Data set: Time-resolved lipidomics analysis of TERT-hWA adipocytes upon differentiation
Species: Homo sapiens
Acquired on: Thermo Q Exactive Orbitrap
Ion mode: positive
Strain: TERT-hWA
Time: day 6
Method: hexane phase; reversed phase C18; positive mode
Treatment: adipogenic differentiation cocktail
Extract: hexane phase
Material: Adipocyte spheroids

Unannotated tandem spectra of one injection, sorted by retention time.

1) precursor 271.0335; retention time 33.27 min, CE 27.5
135.003 100
97.008 76
228.925 53
164.921 32
97.005 31
79.880 26

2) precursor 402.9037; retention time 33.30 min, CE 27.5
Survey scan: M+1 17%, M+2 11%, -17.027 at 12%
90.977 100
220.935 39
97.008 27
341.313 11
219.144 11
279.048 11
393.163 10
70.020 10

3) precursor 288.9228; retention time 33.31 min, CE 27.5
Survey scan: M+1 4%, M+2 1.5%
90.977 100
220.935 20
97.007 3

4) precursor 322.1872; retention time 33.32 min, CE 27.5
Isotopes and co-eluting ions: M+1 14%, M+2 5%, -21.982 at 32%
97.007 100
180.895 69
187.097 69
157.050 50

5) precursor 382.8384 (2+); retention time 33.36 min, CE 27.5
164.921 100
66.008 45
284.870 20
97.008 14
66.007 7
302.868 5
629.589 5
90.977 5
570.687 5
697.333 4
151.453 4
469.192 4
129.573 4
460.228 4

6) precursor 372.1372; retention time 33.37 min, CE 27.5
97.007 100
98.985 70
90.977 54
174.993 39
51.972 30
136.044 29
137.178 27
97.010 27
52.042 25

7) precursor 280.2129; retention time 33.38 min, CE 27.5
164.921 100
101.060 91
149.024 67
97.008 52
150.027 44
191.071 20
166.917 17
57.071 16
215.018 15
55.050 14

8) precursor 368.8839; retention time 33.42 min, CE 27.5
164.921 100
318.846 69
232.908 67
360.893 52
300.835 41
90.977 28
97.008 16
327.079 16
341.862 8
336.855 7
340.827 7
179.918 6
201.063 5
78.890 5

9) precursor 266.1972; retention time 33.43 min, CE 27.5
97.007 100
161.060 90
115.076 88
203.107 84
87.045 80
101.060 70
59.050 55
159.117 47
220.133 45
111.943 35
205.151 31

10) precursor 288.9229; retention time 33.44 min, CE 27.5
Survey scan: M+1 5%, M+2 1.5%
90.977 100
220.935 17
97.007 2

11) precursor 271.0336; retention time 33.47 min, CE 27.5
66.039 100
66.037 85
97.009 41
97.006 37
82.946 26
228.924 24
164.921 23
159.021 22
219.078 18
142.908 15
92.045 15
141.018 15

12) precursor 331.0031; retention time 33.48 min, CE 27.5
98.985 100
302.869 44
159.042 27
97.008 23
80.949 22
176.989 17
126.971 12
302.958 11
289.259 11
97.006 10
266.067 10

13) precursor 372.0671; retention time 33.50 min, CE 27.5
98.985 100
97.008 82
174.992 61
90.977 51
315.020 44
97.006 43
259.307 40
178.055 40
215.758 37
209.161 37
215.816 37
337.908 36
126.997 36
208.761 35

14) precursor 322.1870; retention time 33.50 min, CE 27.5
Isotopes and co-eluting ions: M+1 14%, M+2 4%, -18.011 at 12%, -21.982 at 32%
97.007 100
187.097 71
180.895 44
70.961 38
88.948 37
135.069 37
135.091 36
157.050 33
135.037 31
59.925 31

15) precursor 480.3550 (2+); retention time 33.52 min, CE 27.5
97.007 100
90.977 31
643.743 23
409.553 23
257.961 23
116.335 22
281.070 21
137.435 20
114.402 20
277.764 20
89.797 20
396.463 20
81.484 19
115.237 19

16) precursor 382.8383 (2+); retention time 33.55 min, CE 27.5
164.921 100
65.911 53
284.870 23
97.006 9
97.009 9
142.939 8
262.888 5
489.393 5
764.425 5
746.144 5
710.968 5
89.247 5
155.873 4
573.414 4

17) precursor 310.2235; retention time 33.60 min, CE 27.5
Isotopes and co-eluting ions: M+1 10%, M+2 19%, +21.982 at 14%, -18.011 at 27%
101.060 100
66.067 58
164.921 58
66.069 42
97.008 29
59.050 13
96.888 9
115.108 8
61.039 8
152.879 8

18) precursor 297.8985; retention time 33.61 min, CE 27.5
66.019 100
97.006 18
68.926 11
259.741 9
183.198 9
253.931 8
198.214 8
147.891 8

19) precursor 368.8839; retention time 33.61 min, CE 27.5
164.921 100
318.846 94
360.893 74
300.835 65
232.908 50
90.977 31
327.079 23
97.008 19
341.862 14
336.855 12
306.280 11
72.033 7
70.100 7
157.067 7

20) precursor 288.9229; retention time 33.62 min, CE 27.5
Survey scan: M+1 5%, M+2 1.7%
90.977 100
220.935 17

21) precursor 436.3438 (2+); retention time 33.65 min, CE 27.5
368.823 100
66.407 58
232.908 39
164.921 36
97.008 21
318.846 21
220.935 18
356.799 16
90.977 14
300.895 13
360.893 10
300.835 8
589.620 8
428.881 7

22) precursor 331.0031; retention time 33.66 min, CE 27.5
98.985 100
97.008 26
302.868 23
159.042 17
80.949 12
174.993 9
176.990 7
167.104 6
187.890 6
105.062 6

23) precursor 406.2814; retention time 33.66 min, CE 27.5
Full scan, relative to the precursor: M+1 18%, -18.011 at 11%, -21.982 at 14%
164.921 100
262.889 49
97.006 41
142.939 28
395.114 19
217.774 16
97.009 15
110.987 15

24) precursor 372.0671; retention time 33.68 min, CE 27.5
66.003 100
97.008 43
66.001 30
98.985 28
174.993 28
327.079 17
203.881 13
106.098 13
249.041 12

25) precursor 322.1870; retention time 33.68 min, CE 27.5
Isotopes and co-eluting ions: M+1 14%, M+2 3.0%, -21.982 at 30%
97.007 100
187.096 45
279.203 35
106.998 33
125.930 32
112.111 30
162.063 30

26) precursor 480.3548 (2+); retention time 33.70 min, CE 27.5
97.007 100
90.977 46
665.503 29
445.857 28
787.355 25
595.668 25
710.097 24
98.325 24
167.126 24
161.952 24
459.316 23
149.943 23
83.744 23
201.613 22

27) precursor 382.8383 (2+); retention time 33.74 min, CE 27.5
164.921 100
66.173 40
284.870 29
97.007 17
66.174 10
692.625 6
527.911 6
142.939 6
262.888 5
403.112 5
619.870 5
236.879 5
351.623 5
619.941 5

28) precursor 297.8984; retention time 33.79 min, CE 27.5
97.006 100
158.129 39
182.132 38
59.005 33

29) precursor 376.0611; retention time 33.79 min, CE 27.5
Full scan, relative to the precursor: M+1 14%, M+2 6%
97.009 100
97.006 88
164.921 79
329.855 65
230.128 62
318.026 61
317.352 61
198.842 60
67.050 52

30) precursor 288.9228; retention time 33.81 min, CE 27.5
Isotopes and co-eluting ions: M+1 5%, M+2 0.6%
90.977 100
220.935 16
97.008 3

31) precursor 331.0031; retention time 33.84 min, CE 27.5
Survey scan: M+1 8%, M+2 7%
98.985 100
97.007 34
159.042 25
302.869 25
80.949 18
176.990 12
268.932 8
275.120 7
73.051 6
260.196 6
73.042 6
58.919 6

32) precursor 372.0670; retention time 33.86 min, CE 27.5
97.007 100
98.985 87
327.079 53
251.001 36
139.871 34
70.081 31
134.959 30
84.120 29
189.891 28
141.944 28
141.082 28
84.914 24

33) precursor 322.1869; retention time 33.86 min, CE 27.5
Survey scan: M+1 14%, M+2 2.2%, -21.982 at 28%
66.002 100
97.008 35
157.050 15
187.097 14
180.895 12
303.192 11
143.071 9
101.063 9
142.106 8
146.057 8
135.095 8
147.969 8

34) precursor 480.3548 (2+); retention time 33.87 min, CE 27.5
97.007 100
164.921 35
90.977 34
680.666 29
864.791 26
188.002 25
163.462 25
220.935 25
817.536 24
87.124 24
189.860 24
666.843 24
748.160 23
151.025 23

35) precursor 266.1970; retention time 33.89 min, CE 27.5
59.050 100
115.076 88
87.045 75
97.009 65
101.060 63
159.117 53
203.107 53
161.060 46
220.133 44
55.084 27

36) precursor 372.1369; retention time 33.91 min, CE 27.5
66.018 100
66.020 89
98.985 42
327.079 40
97.006 35
97.009 35
174.993 28
90.977 20
69.976 17
191.109 17
91.953 16
197.036 16
121.135 15

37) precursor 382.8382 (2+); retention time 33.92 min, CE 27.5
164.921 100
66.173 37
284.871 30
97.008 12
262.889 6
97.005 5
142.939 5
134.544 4
583.732 4
507.594 4
303.675 4
504.490 4
525.094 4
555.745 4

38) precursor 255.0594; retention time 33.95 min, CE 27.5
255.059 100
97.008 72
195.139 65
95.086 49
237.186 35
121.102 34
109.102 33
57.071 31
98.985 26
69.071 22
81.071 21
67.055 21
101.141 19
57.020 19

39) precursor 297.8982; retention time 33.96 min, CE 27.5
66.068 100
97.006 32
97.009 15
66.070 14
169.027 11
140.114 10
56.941 10
81.953 9

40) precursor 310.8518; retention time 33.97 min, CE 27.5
164.921 100
97.009 12
302.844 6
196.911 6
186.097 6
143.990 6
52.919 5
102.064 5
155.098 5

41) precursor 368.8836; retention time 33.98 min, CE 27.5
164.921 100
360.892 97
318.846 91
65.886 80
327.078 69
300.835 55
232.909 42
97.008 30
90.977 19
65.884 17
341.862 15
306.280 12
340.827 11
349.956 8

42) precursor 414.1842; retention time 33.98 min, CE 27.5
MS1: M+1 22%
97.007 100
90.977 51
327.079 40
274.765 36
80.948 36
164.921 34
89.905 32
235.791 32
97.010 31
169.922 30
195.115 30
258.050 29
280.135 29
190.869 29

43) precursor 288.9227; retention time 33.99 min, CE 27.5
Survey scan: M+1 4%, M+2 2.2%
90.977 100
220.935 20

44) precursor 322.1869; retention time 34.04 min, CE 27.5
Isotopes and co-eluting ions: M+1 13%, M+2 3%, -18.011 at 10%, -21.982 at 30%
97.008 100
187.097 79
180.895 65
169.865 36
269.094 35
79.053 32
293.021 31
157.050 30

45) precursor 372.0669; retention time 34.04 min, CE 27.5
66.002 100
98.985 20
327.079 17
174.993 17
97.009 16
97.006 16
126.857 9
194.195 8
116.082 8
215.893 8
273.283 8
300.833 8

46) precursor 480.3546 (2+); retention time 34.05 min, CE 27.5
97.007 100
220.935 24
793.816 23
580.528 22
105.543 21
124.884 21
111.674 21
147.497 21
395.084 20
854.903 20
430.969 20
138.286 19
182.581 19
588.307 19

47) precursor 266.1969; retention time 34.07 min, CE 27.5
101.060 100
161.060 94
115.076 94
159.117 87
97.006 80
59.050 79
97.009 65
87.045 59
74.097 42
180.895 40
62.094 38
63.924 35
73.053 35

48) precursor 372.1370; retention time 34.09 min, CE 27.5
66.019 100
97.008 32
98.985 26
327.078 18
66.021 17
251.000 13
344.208 12
217.263 12
356.251 11
240.795 11
208.959 11
284.241 10
273.784 9
213.972 9

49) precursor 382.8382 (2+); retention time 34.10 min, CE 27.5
164.921 100
284.871 23
66.263 23
66.261 7
97.008 7
493.522 4
142.939 4
105.667 4
516.461 4
423.290 4
554.036 4
594.197 4
151.864 4
62.730 3

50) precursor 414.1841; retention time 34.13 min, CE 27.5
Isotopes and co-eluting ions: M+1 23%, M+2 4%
97.006 100
97.009 92
164.921 89
327.079 80
124.050 54
90.977 51
179.108 47
158.012 45
182.059 44
71.952 43
219.209 43
53.073 41
63.927 41

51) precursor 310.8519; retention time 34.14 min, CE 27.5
164.921 100
97.006 14
185.787 5
97.009 5
188.824 5
165.111 5
53.084 4
65.007 4

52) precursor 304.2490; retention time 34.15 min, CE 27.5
90.977 100
97.007 62
111.117 39
164.921 33
292.034 21
161.987 19
242.058 18
55.000 17

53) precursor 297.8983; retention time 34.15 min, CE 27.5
97.008 100
164.921 38
208.875 25
158.190 24
139.969 23

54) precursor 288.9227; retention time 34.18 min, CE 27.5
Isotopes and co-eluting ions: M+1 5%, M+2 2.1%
90.977 100
220.935 19
97.006 2

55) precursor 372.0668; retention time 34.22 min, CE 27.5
66.003 100
174.993 25
97.008 22
97.006 16
327.079 10
275.781 9
183.827 8
110.013 7
60.982 7
67.093 7

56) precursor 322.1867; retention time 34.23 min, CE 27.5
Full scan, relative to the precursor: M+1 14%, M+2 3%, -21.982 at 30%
97.008 100
187.097 97
196.147 39
134.095 38
217.956 35

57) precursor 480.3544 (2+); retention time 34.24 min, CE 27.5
97.006 100
97.009 99
90.977 63
282.904 59
150.660 52
220.935 50
616.877 49
382.180 48
294.879 48
115.165 47
122.515 46
332.299 43
69.320 42
197.835 41

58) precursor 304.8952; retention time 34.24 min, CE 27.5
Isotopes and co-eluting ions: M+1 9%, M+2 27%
90.977 100
97.006 14
97.009 9
106.951 8
246.968 8
80.878 7
142.068 6
253.851 6
77.895 5
95.902 5

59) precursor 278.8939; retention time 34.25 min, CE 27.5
149.024 100
80.949 44
164.921 23
57.071 20
209.081 19
191.071 11
101.060 5
90.977 5
97.009 4
219.057 3
59.050 3
275.048 2
180.894 2
87.045 2

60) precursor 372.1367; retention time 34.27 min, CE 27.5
66.020 100
98.985 27
97.009 22
174.993 21
66.018 20
164.921 20
97.006 20
251.001 12
354.333 11
251.085 10
247.275 10
121.106 10
89.108 10
65.996 9
